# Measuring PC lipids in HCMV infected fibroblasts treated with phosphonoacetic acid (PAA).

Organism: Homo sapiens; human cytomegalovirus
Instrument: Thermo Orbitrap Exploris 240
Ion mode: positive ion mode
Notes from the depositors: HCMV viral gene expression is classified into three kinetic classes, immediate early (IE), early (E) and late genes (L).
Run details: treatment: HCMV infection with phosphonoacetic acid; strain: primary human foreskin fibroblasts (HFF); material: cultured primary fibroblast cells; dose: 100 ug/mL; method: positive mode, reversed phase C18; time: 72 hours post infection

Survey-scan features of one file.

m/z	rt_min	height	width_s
492.3084	3.41	6.4e4	10
469.3118	3.41	6.2e4	33
650.1812	3.42	9.0e4	20
513.8423	3.46	2.2e5	4
467.8369	3.46	1.8e5	4
485.8112	3.46	1.5e5	6
471.7956	3.46	1.5e5	7
439.8059	3.46	1.1e5	7
453.7850	3.46	9.6e4	19
291.2529	3.50	6.9e4	24
247.2267	3.50	6.7e4	40
468.3083	3.58	2.3e5	44
513.8425	3.65	2.4e5	6
217.0194	3.65	1.0e5	32
485.8112	3.67	1.6e5	7
470.8113	3.67	6.7e4	12
237.0793	3.70	1.0e5	37
441.3339	3.92	1.6e5	29
417.1427	3.96	1.9e5	24
586.2194	4.01	6.7e4	16
513.8423	4.02	1.2e5	5
494.3240	4.04	7.3e5	46
466.1953	4.04	1.5e5	21
389.1115	4.05	3.6e5	23
536.2735	4.05	6.6e4	18
482.3241	4.13	8.9e4	27
390.1125	4.13	7.8e4	25
329.1595	4.13	6.4e4	34
495.3275	4.15	1.9e5	44
546.2565	4.17	1.6e5	26
656.2979	4.17	9.1e4	17
544.3396	4.22	6.7e5	25
526.2927	4.25	5.2e5	25
642.2821	4.25	1.2e5	15
470.8116	4.26	7.9e5	5
511.8473	4.26	6.1e5	5
379.0138	4.26	3.4e5	5
572.2040	4.26	3.1e5	15
350.9823	4.26	2.7e5	7
361.2737	4.26	1.6e5	25
568.3395	4.28	1.4e5	24
692.2284	4.28	1.3e5	14
527.2961	4.30	1.5e5	28
524.2745	4.33	3.6e5	19
520.3397	4.33	3.2e5	21
537.3448	4.33	9.2e4	22
658.5094	4.34	7.6e4	14
657.2995	4.34	6.2e4	18
524.2983	4.36	1.1e5	30
762.3066	4.36	9.7e4	15
508.3396	4.38	1.4e5	27
416.2947	4.39	9.7e4	15
678.2124	4.42	2.3e5	13
311.1793	4.42	1.4e5	15
748.2911	4.42	6.8e4	14
360.3625	4.44	2.4e5	18
221.1172	4.44	1.1e5	38
372.1594	4.44	6.8e4	14
400.3420	4.44	6.5e4	14
228.2322	4.46	1.6e5	56
295.1902	4.46	7.0e4	13
625.2371	4.46	6.5e4	21
570.3554	4.47	2.1e5	17
238.1670	4.47	6.8e4	13
297.0823	4.49	7.0e5	46
281.0510	4.49	5.1e5	50
374.2479	4.49	1.2e5	14
301.0586	4.49	1.1e5	36
528.3084	4.50	5.7e5	19
309.2058	4.50	7.1e4	5
572.2722	4.50	6.8e4	16
798.2370	4.50	6.4e4	15
299.0616	4.52	7.0e5	49
330.3367	4.52	1.6e5	17
550.2904	4.52	1.5e5	12
571.3584	4.52	7.8e4	13
346.8803	4.52	6.5e4	14
313.0773	4.54	1.9e5	36
455.2961	4.54	1.2e5	15
936.5683	4.54	7.8e4	18
394.3528	4.55	1.5e5	15
298.0819	4.55	1.4e5	36
300.0610	4.55	1.2e5	33
498.2566	4.55	8.2e4	15
848.5157	4.55	8.1e4	25
445.1200	4.55	8.1e4	17
546.3554	4.57	7.1e5	16
784.2210	4.57	1.2e5	13
516.2431	4.57	7.3e4	30
534.2963	4.57	6.7e4	8
297.0460	4.59	2.2e5	41
476.2747	4.59	1.6e5	13
425.2145	4.59	1.1e5	50
804.4896	4.59	7.2e4	12
319.2266	4.59	6.7e4	13
518.3216	4.60	4.7e5	15
505.3119	4.60	3.7e5	13
377.3261	4.60	1.4e5	13
468.3894	4.60	1.3e5	9
299.0793	4.60	1.1e5	29
343.2115	4.60	9.6e4	21
424.3632	4.60	8.5e4	35
454.2928	4.62	5.1e5	13
339.2892	4.62	4.0e5	13
269.0994	4.62	2.8e5	12
363.2895	4.62	1.1e5	13
372.2169	4.62	1.0e5	14
386.2327	4.62	9.3e4	13
341.1086	4.62	8.5e4	33
539.3608	4.62	7.1e4	11
700.2539	4.62	7.0e4	19
654.2961	4.63	1.0e5	14
616.1763	4.63	8.1e4	43
491.3607	4.65	2.2e5	13
660.2472	4.65	9.6e4	18
276.2614	4.65	8.6e4	10
313.1434	4.67	2.0e5	41
358.3679	4.67	1.5e5	13
680.3119	4.67	1.4e5	18
282.0504	4.67	1.3e5	27
548.2723	4.67	1.2e5	13
217.1071	4.67	1.0e5	10
556.4416	4.67	9.9e4	41
288.9217	4.67	9.3e4	17
340.2926	4.67	8.8e4	13
240.2322	4.67	7.3e4	14
534.3705	4.67	6.2e4	13
524.2724	4.68	2.6e5	15
760.4628	4.68	1.3e5	4
702.5363	4.68	6.9e4	16
341.3051	4.68	6.8e4	18
205.0859	4.70	1.6e5	24
564.3050	4.70	8.4e4	6
352.3210	4.70	7.4e4	7
283.0481	4.70	7.2e4	48
544.1374	4.70	6.3e4	18
275.2580	4.71	3.2e5	13
429.3187	4.71	2.2e5	12
601.3347	4.71	1.7e5	12
289.2737	4.71	1.4e5	16
623.3166	4.71	1.1e5	11
303.2318	4.71	1.1e5	11
399.2507	4.71	9.2e4	31
476.3215	4.71	7.8e4	33
397.2925	4.71	6.4e4	10
583.3240	4.73	2.0e5	12
494.2265	4.73	1.7e5	12
251.1641	4.73	7.9e4	17
563.4048	4.73	7.8e4	15
560.3107	4.73	7.5e4	14
417.1426	4.75	4.4e5	10
445.1739	4.75	1.6e5	9
403.1274	4.75	1.2e5	24
490.3373	4.75	1.1e5	33
226.1995	4.75	6.9e4	23
355.0699	4.76	7.2e5	29
572.3711	4.76	2.4e5	14
552.3059	4.76	2.1e5	11
504.3528	4.76	1.3e5	19
363.3105	4.76	1.1e5	8
527.3170	4.76	8.9e4	14
389.3049	4.76	8.9e4	7
996.6037	4.76	6.8e4	16
372.2896	4.78	1.4e5	11
574.2877	4.78	1.0e5	12
600.4678	4.78	8.0e4	41
285.2212	4.78	6.6e4	8
385.2925	4.79	2.6e5	10
269.2475	4.79	2.4e5	11
237.2213	4.79	1.1e5	10
548.2956	4.79	8.3e4	16
908.2590	4.79	7.1e4	6
512.4155	4.81	1.0e5	34
434.4203	4.81	9.1e4	10
570.2780	4.81	8.5e4	11
492.3059	4.81	7.6e4	11
317.2476	4.81	7.0e4	8
329.1595	4.81	6.7e4	13
309.2402	4.81	6.5e4	10
403.2325	4.83	2.1e5	24
670.3134	4.83	1.2e5	11
392.3737	4.83	1.1e5	12
720.2595	4.83	9.6e4	8
315.2893	4.83	8.3e4	5
270.2509	4.83	7.9e4	10
406.3891	4.83	6.4e4	9
600.2353	4.84	3.4e5	9
526.3138	4.84	3.2e5	13
684.3290	4.84	1.0e5	8
1040.6315	4.84	8.2e4	10
438.2978	4.86	4.2e5	12
350.3264	4.86	1.6e5	9
462.3061	4.86	1.2e5	20
348.2898	4.86	7.4e4	7
371.2561	4.86	7.3e4	11
506.3240	4.87	1.9e5	10
238.0787	4.87	1.3e5	13
512.3707	4.87	1.0e5	9
333.2999	4.87	9.9e4	10
514.3504	4.87	8.5e4	9
356.2853	4.89	2.2e5	10
343.1243	4.89	1.5e5	8
658.5099	4.89	1.1e5	26
557.3994	4.89	7.3e4	7
249.1849	4.89	6.8e4	26
360.1509	4.91	4.4e5	9
312.0972	4.91	3.4e5	8
510.3553	4.91	3.3e5	12
313.0947	4.91	2.9e5	8
239.0762	4.91	1.1e5	12
952.5786	4.91	8.3e4	14
706.2440	4.92	2.2e5	7
548.3708	4.92	2.1e5	18
614.4834	4.92	1.2e5	29
440.3138	4.92	1.0e5	9
399.3258	4.92	1.0e5	13
864.5255	4.92	9.8e4	13
336.3260	4.92	7.2e4	32
576.4173	4.94	3.3e5	19
556.3973	4.94	2.2e5	8
563.4051	4.94	1.1e5	20
388.3938	4.94	1.1e5	13
300.2895	4.94	1.0e5	11
280.2634	4.94	1.0e5	11
776.3221	4.94	8.4e4	6
481.3485	4.94	6.5e4	11
274.2740	4.96	1.2e5	12
628.4989	4.96	1.1e5	19
908.5517	4.96	1.0e5	13
431.3924	4.96	7.8e4	15
776.4730	4.96	7.3e4	25
907.2599	4.96	7.0e4	22
367.3359	4.97	4.0e5	10
475.2971	4.97	1.2e5	15
255.2318	4.97	1.1e5	11
812.2529	4.97	7.9e4	6
482.3604	4.99	7.8e5	12
411.3081	4.99	4.7e5	11
464.3133	4.99	2.4e5	13
480.3446	4.99	1.8e5	15
315.1379	4.99	1.7e5	8
368.3393	4.99	1.6e5	7
389.3262	4.99	1.4e5	9
556.3397	4.99	1.1e5	11
377.2663	4.99	1.0e5	8
428.3733	4.99	9.4e4	8
406.3528	4.99	8.3e4	6
672.5254	4.99	7.5e4	16
548.3864	4.99	6.9e4	18
381.2975	5.00	5.0e5	9
570.4573	5.00	1.7e5	40
604.5319	5.00	1.4e5	6
279.0933	5.00	8.6e4	26
283.2249	5.00	7.9e4	12
534.3702	5.00	7.0e4	15
248.0253	5.00	7.0e4	32
259.2419	5.00	6.4e4	8
554.3215	5.02	2.9e5	8
820.4993	5.02	8.1e4	16
219.1743	5.04	2.9e5	55
562.4018	5.04	2.2e5	22
305.2475	5.04	1.9e5	12
576.3037	5.04	1.9e5	8
584.4728	5.04	1.6e5	7
554.1757	5.04	1.4e5	8
346.2741	5.04	1.1e5	7
536.3707	5.04	1.1e5	10
850.5104	5.04	9.4e4	22
428.3368	5.04	8.9e4	6
688.4283	5.04	8.9e4	14
526.4310	5.05	2.0e5	24
577.4207	5.05	1.7e5	9
377.3261	5.05	1.0e5	10
420.3319	5.05	6.9e4	24
574.3865	5.07	2.2e5	9
482.4049	5.07	2.1e5	48
540.4467	5.07	1.5e5	22
329.2473	5.07	9.1e4	7
712.2784	5.07	7.6e4	7
747.4405	5.07	7.1e4	5
472.4554	5.07	7.0e4	11
278.2454	5.08	4.8e5	45
492.3238	5.08	8.7e4	5
506.3608	5.08	7.9e4	19
419.3154	5.08	6.4e4	15
399.3081	5.10	3.2e5	9
326.3053	5.10	2.4e5	7
356.3523	5.10	1.1e5	8
335.2216	5.10	8.0e4	45
534.3462	5.10	7.5e4	7
258.1799	5.10	6.4e4	8
251.0468	5.12	2.1e5	19
430.3891	5.12	1.6e5	18
662.2626	5.12	1.3e5	9
898.3961	5.12	1.3e5	12
369.2980	5.12	1.2e5	13
336.3260	5.12	8.6e4	4
354.3366	5.12	8.6e4	7
447.3467	5.12	8.3e4	36
496.4205	5.13	1.5e5	32
530.4412	5.13	8.0e4	13
504.3058	5.15	6.0e5	9
508.3398	5.15	3.5e5	10
526.2879	5.15	3.2e5	9
313.2736	5.16	2.8e5	8
682.3281	5.16	1.7e5	8
438.3787	5.16	1.4e5	31
434.3394	5.16	1.2e5	14
675.1473	5.16	9.8e4	9
546.3530	5.18	4.4e5	10
268.2635	5.18	1.6e5	10
487.3602	5.18	1.4e5	8
357.0669	5.18	1.1e5	8
337.2713	5.20	2.4e5	10
331.2843	5.20	2.1e5	7
304.2611	5.20	1.7e5	7
265.2524	5.20	1.2e5	15
443.3342	5.20	8.8e4	7
283.2249	5.20	7.5e4	11
369.2404	5.20	7.2e4	4
431.2379	5.20	6.8e4	18
258.2701	5.21	2.5e5	44
367.2817	5.21	8.2e4	28
560.8712	5.23	1.1e5	39
492.1660	5.23	7.6e4	23
494.1727	5.24	9.6e4	6
558.3553	5.24	8.4e4	5
352.8974	5.24	7.5e4	5
507.3871	5.24	7.2e4	24
550.3866	5.26	6.7e5	9
317.2409	5.26	2.3e5	27
534.3555	5.26	2.2e5	8
628.2665	5.26	1.2e5	6
310.3104	5.26	8.6e4	37
297.2189	5.26	7.2e4	25
389.2690	5.26	6.3e4	5
343.3682	5.28	1.1e5	13
343.1693	5.28	1.1e5	12
445.1740	5.28	1.1e5	8
357.2999	5.28	9.7e4	6
762.2191	5.28	8.1e4	17
379.2819	5.29	2.6e5	9
445.1200	5.29	2.1e5	14
303.2893	5.29	1.0e5	6
747.5342	5.29	1.0e5	10
339.2891	5.29	9.4e4	5
444.4242	5.29	7.6e4	21
788.6096	5.31	1.1e5	7
429.0885	5.31	1.0e5	12
472.4553	5.31	8.2e4	17
340.3482	5.31	7.7e4	9
374.3263	5.31	7.6e4	5
510.4363	5.31	6.5e4	9
429.2976	5.32	6.7e5	7
725.5209	5.32	1.2e5	7
452.3943	5.32	1.1e5	24
345.2999	5.32	8.6e4	13
791.5607	5.32	8.4e4	6
518.4586	5.32	8.0e4	6
388.3936	5.32	7.3e4	10
408.3684	5.34	7.6e5	7
464.4307	5.34	6.1e5	8
478.4463	5.34	6.0e5	8
539.5508	5.34	1.5e5	17
439.3200	5.34	1.4e5	9
703.5078	5.34	1.3e5	8
476.4115	5.34	9.7e4	4
363.2869	5.34	8.5e4	6
457.3302	5.34	7.2e4	4
803.6003	5.36	1.6e5	4
511.5195	5.36	1.3e5	29
681.9963	5.36	1.2e5	7
240.2323	5.36	8.4e4	20
367.3764	5.36	6.3e4	10
466.3291	5.37	3.0e5	10
659.9831	5.37	1.4e5	10
835.2383	5.37	1.1e5	9
279.2487	5.37	1.0e5	30
244.2270	5.37	7.3e4	17
906.2595	5.37	7.2e4	12
628.1946	5.39	4.4e5	5
383.3132	5.39	4.3e5	7
637.4682	5.39	2.6e5	7
294.9387	5.39	1.6e5	19
491.4569	5.39	1.5e5	7
536.1654	5.39	8.8e4	7
357.3837	5.39	8.7e4	26
566.8882	5.40	1.2e5	14
369.2975	5.42	4.2e5	6
487.4468	5.42	1.5e5	4
560.3705	5.42	1.5e5	4
351.2867	5.42	1.3e5	4
492.8837	5.42	1.3e5	34
228.1958	5.42	1.2e5	7
504.3533	5.42	7.1e4	7
420.4045	5.42	7.1e4	7
417.3575	5.44	4.3e5	6
476.4310	5.44	3.8e5	5
615.4548	5.44	2.3e5	6
593.4417	5.44	1.7e5	6
